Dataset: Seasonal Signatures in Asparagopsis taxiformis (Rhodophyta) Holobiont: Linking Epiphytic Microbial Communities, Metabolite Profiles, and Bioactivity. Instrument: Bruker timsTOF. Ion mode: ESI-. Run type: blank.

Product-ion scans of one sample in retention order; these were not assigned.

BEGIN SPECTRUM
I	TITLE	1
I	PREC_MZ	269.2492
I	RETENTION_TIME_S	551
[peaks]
269.2483  100
258.0313  14
END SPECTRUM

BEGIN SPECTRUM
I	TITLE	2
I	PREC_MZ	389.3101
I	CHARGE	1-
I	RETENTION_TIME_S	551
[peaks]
330.2895  31
329.2892  100
END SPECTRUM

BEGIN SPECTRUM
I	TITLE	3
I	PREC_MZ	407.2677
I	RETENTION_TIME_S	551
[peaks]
407.2675  35
391.2532  12
390.2580  29
389.2550  100
152.9691  5
END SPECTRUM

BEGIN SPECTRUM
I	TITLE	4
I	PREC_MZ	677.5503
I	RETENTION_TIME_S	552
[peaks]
126.9055  100
END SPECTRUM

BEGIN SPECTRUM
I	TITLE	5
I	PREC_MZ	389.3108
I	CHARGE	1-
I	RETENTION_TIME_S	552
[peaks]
330.2929  42
329.2913  100
END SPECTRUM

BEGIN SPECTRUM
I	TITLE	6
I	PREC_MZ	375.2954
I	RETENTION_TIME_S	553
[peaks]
281.2491  100
END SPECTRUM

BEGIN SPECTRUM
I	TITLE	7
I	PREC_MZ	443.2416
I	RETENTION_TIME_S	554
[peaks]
395.3734  93
367.1646  67
366.1557  84
281.2480  100
112.9851  100
END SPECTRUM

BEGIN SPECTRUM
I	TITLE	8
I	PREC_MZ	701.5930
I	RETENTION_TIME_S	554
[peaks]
643.5769  15
642.5760  47
641.5735  100
312.2875  13
END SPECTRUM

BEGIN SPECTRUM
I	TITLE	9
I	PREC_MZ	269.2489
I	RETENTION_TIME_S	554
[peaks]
269.2494  100
END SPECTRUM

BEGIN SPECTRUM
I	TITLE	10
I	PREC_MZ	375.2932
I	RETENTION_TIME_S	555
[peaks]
281.2478  100
END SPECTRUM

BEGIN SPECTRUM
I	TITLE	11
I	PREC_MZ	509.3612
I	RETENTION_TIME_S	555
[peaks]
509.2554  100
END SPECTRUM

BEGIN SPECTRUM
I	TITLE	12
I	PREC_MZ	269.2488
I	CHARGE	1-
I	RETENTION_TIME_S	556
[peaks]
269.2483  100
END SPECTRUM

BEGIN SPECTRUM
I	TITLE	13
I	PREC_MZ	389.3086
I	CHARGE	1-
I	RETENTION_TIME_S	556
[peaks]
329.2903  100
END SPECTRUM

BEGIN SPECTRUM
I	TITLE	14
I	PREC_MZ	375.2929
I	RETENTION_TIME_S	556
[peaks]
281.2506  100
239.0795  82
END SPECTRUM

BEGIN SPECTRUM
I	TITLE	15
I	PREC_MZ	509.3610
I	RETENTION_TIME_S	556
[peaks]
433.2638  62
126.9059  100
END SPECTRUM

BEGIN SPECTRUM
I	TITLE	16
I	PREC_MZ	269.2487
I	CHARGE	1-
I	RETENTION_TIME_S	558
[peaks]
269.2483  100
END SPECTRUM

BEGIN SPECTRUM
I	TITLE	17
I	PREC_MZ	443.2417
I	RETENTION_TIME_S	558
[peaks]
408.2639  89
152.0043  100
END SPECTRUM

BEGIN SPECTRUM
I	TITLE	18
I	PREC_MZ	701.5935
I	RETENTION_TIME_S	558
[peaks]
643.5740  12
642.5757  62
641.5726  100
312.2889  14
END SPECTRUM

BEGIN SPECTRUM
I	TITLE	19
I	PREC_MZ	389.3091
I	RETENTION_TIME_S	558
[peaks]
330.2889  64
329.2911  100
329.2782  86
END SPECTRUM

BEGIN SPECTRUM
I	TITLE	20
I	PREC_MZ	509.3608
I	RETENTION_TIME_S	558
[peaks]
363.1815  100
126.9045  100
END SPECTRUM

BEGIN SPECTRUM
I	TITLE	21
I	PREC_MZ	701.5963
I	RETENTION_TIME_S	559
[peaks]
643.5722  20
642.5753  56
641.5739  100
312.2910  15
END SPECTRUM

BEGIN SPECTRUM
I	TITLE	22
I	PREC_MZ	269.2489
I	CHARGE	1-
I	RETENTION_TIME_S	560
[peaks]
269.2483  100
251.2362  3
END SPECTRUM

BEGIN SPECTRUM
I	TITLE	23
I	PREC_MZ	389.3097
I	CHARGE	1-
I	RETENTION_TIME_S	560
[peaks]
330.2941  60
329.2884  100
END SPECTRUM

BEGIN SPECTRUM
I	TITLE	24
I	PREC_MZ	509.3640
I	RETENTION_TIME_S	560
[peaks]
126.9064  100
END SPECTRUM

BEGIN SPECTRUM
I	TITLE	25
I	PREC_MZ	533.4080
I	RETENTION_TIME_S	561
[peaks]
475.3909  7
474.3890  43
473.4111  5
473.3861  100
457.3554  4
126.9047  23
END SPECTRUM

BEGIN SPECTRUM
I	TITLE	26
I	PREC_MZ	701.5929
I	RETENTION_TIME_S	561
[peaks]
643.5796  19
642.5781  63
641.5718  100
312.2980  6
END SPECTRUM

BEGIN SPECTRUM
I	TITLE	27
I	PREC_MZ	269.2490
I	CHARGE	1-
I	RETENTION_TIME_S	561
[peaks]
269.2496  100
213.9935  3
END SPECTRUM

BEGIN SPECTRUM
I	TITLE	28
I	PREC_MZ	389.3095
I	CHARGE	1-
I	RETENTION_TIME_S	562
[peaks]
330.2915  100
END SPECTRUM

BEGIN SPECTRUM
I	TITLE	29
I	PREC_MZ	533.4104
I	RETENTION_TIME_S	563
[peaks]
475.3908  10
474.4237  6
474.3878  54
473.3860  100
473.3584  7
126.9053  46
END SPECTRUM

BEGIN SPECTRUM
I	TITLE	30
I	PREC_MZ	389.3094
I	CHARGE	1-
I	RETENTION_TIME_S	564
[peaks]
329.2834  100
END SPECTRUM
